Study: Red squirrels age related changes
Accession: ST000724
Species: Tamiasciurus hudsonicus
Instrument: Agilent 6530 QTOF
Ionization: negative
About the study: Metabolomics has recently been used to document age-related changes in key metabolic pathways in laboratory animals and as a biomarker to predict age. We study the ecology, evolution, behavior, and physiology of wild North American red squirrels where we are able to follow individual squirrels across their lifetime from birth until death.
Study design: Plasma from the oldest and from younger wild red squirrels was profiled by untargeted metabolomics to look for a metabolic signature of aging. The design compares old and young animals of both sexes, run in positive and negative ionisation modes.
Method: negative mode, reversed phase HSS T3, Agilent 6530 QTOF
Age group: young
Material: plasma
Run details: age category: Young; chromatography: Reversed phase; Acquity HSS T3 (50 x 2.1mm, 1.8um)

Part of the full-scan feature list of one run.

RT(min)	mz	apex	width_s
22.63	599.508	1.4e4	4
22.63	585.492	1.1e4	4
22.63	634.391	1.1e4	4
22.63	372.117	9.9e3	3
22.63	311.169	3.7e4	13
22.63	413.307	1.0e4	3
22.64	552.367	3.5e4	3
22.65	130.944	3.2e4	14
22.65	367.244	1.3e4	13
22.65	381.260	1.1e4	13
22.67	391.288	4.3e4	11
22.67	675.411	8.6e3	3
22.68	301.217	6.2e4	4
22.68	636.350	2.6e4	5
22.68	824.581	2.5e4	3
22.68	369.206	2.2e4	2
22.68	401.291	1.4e4	3
22.68	558.334	6.4e4	5
22.68	647.508	2.2e4	3
22.68	633.492	1.8e4	3
22.69	568.363	7.9e5	4
22.70	480.311	3.6e5	3
22.70	508.341	9.2e3	4
22.71	241.217	2.7e4	3
22.72	361.238	1.1e4	3
22.73	327.234	2.4e5	3
22.73	850.595	2.0e4	2
22.73	395.222	1.6e4	3
22.73	826.596	1.4e4	3
22.74	303.234	3.4e5	3
22.74	371.221	2.3e4	3
22.74	363.210	1.5e4	3
22.74	629.453	1.5e4	2
22.75	393.262	6.5e4	3
22.75	401.291	3.4e4	3
22.75	802.597	3.2e4	3
22.75	339.207	2.9e4	2
22.75	635.521	2.6e4	2
22.75	605.454	1.9e4	3
22.75	341.208	8.0e3	2
22.76	279.233	2.2e6	3
22.76	315.210	1.3e5	3
22.76	347.221	1.2e5	4
22.76	581.456	8.4e4	3
22.76	311.169	4.9e4	4
22.76	611.508	4.8e4	4
22.76	625.524	3.6e4	4
22.76	367.246	3.4e4	4
22.76	337.187	2.9e4	3
22.76	325.238	2.9e4	3
22.76	559.473	1.9e4	3
22.76	895.632	1.8e4	4
22.76	116.929	1.8e4	4
22.76	828.612	1.6e4	3
22.76	440.077	1.2e4	3
22.76	442.072	1.1e4	3
22.76	862.553	9.3e3	33
22.77	398.133	6.1e4	3
22.77	379.158	3.9e4	4
22.77	642.396	3.9e4	3
22.77	594.378	2.6e4	4
22.77	649.444	2.0e4	3
22.77	686.422	1.8e4	4
22.77	415.208	1.4e4	4
22.77	452.187	1.2e4	7
22.77	883.677	9.5e3	3
22.77	506.325	9.2e3	3
22.77	661.399	8.3e3	4
22.81	267.233	3.6e4	3
22.82	966.001	7.1e4	3
22.82	955.971	2.5e4	2
22.82	119.036	2.1e4	6
22.83	329.249	5.7e4	3
22.83	377.273	4.3e4	33
22.83	464.314	3.8e4	3
22.84	391.288	6.9e4	12
22.84	582.378	5.2e4	3
22.84	572.348	1.0e4	3
22.88	587.508	1.8e4	3
22.88	255.233	7.1e5	3
22.88	305.249	1.4e5	3
22.88	323.221	7.7e4	3
22.88	374.133	6.2e4	3
22.88	601.519	4.9e4	4
22.88	533.456	4.8e4	3
22.88	594.397	4.1e4	4
22.88	301.239	3.9e4	3
22.88	466.331	3.0e4	3
22.88	638.423	2.8e4	4
22.88	313.191	2.6e4	3
22.88	291.210	1.7e4	3
22.88	428.188	1.4e4	5
22.88	511.473	1.4e4	3
22.88	391.208	1.4e4	4
22.88	341.226	1.4e4	3
22.88	373.236	1.3e4	3
22.88	583.470	1.2e4	3
22.88	479.375	1.0e4	3
22.88	554.383	9.7e3	4
22.88	823.633	8.1e3	4
22.89	355.159	3.9e4	4
22.89	515.351	1.0e4	3
22.96	130.944	5.6e4	40
22.96	100.934	3.9e4	67
22.96	337.152	1.6e4	4
22.96	522.286	1.6e4	3
22.96	597.360	9.0e3	6
22.96	595.345	8.7e3	3
22.97	281.249	1.9e6	3
22.97	317.226	1.3e5	3
22.97	349.237	1.1e5	3
22.97	585.488	8.9e4	3
22.97	400.149	8.3e4	3
22.97	627.540	5.4e4	3
22.97	381.258	5.3e4	4
22.97	381.174	5.0e4	4
22.97	327.255	4.5e4	3
22.97	646.428	4.3e4	4
22.97	563.505	3.5e4	3
22.97	339.207	3.2e4	4
22.97	690.454	3.0e4	5
22.97	653.474	2.9e4	3
22.97	861.551	2.1e4	4
22.97	885.551	1.8e4	4
22.97	417.223	1.7e4	5
22.97	454.203	1.6e4	6
22.97	901.681	1.6e4	3
22.97	889.725	1.4e4	3
22.97	393.282	1.1e4	3
22.97	438.140	1.0e4	3
22.97	442.095	9.5e3	2
22.97	444.173	8.6e3	4
22.98	659.551	2.3e4	3
23.01	331.264	1.3e4	3
23.02	429.180	9.0e3	4
23.05	269.249	4.5e4	3
23.08	307.264	8.7e4	4
23.08	375.252	8.5e3	4
23.13	295.264	4.1e4	3
23.21	333.280	1.1e4	3
23.22	412.193	9.8e3	6
23.23	694.485	3.3e4	4
23.23	283.265	2.8e5	4
23.23	351.252	3.7e4	3
23.23	589.519	2.0e4	3
23.23	341.223	1.3e4	3
23.23	419.239	1.2e4	4
23.23	319.241	1.1e4	3
23.24	383.190	4.0e4	3
23.24	402.164	3.2e4	3
23.24	650.459	2.7e4	3
23.24	329.270	1.3e4	4
23.24	657.505	1.2e4	3
23.27	456.219	1.7e4	6
23.28	431.196	9.9e3	4
23.32	309.280	1.1e5	3
23.32	482.234	1.2e4	4
23.32	457.215	9.0e3	3
23.32	377.267	8.9e3	3
23.39	144.923	1.3e4	74
23.44	297.280	9.8e3	3
23.67	311.295	2.0e4	4
23.67	719.534	1.7e4	4
23.74	337.311	9.5e3	3
23.77	745.552	2.7e4	4
23.80	619.289	8.3e3	24
23.81	765.577	1.2e4	3
23.87	733.551	3.9e4	3
23.91	848.546	8.2e3	9
23.92	421.227	2.6e4	6
23.93	581.366	2.9e5	4
23.93	305.179	2.8e4	4
23.93	325.184	2.1e4	30
23.93	591.394	1.4e4	4
23.96	734.536	1.2e4	3
23.96	744.564	9.8e3	4
24.04	217.952	1.8e4	31
24.05	868.533	1.1e4	4
24.06	800.546	6.1e4	3
24.06	790.518	9.4e3	4
24.09	659.513	1.3e4	3
24.09	816.553	1.1e4	6
24.10	747.567	2.5e5	4
24.10	737.536	2.9e4	5
24.11	815.552	2.4e4	6
24.13	824.546	4.5e4	4
24.13	874.558	8.0e3	5
24.15	600.521	1.3e4	4
24.15	788.975	1.1e4	20
24.17	918.547	1.1e4	4
24.17	840.532	9.3e3	4
24.18	850.561	6.6e4	4
24.19	788.544	1.1e4	4
24.20	762.508	2.3e4	5
24.21	339.327	8.8e3	3
24.21	568.494	8.1e3	4
24.21	491.359	7.9e3	15
24.22	826.562	1.9e5	5
24.22	816.533	1.7e4	6
24.23	738.509	6.5e4	3
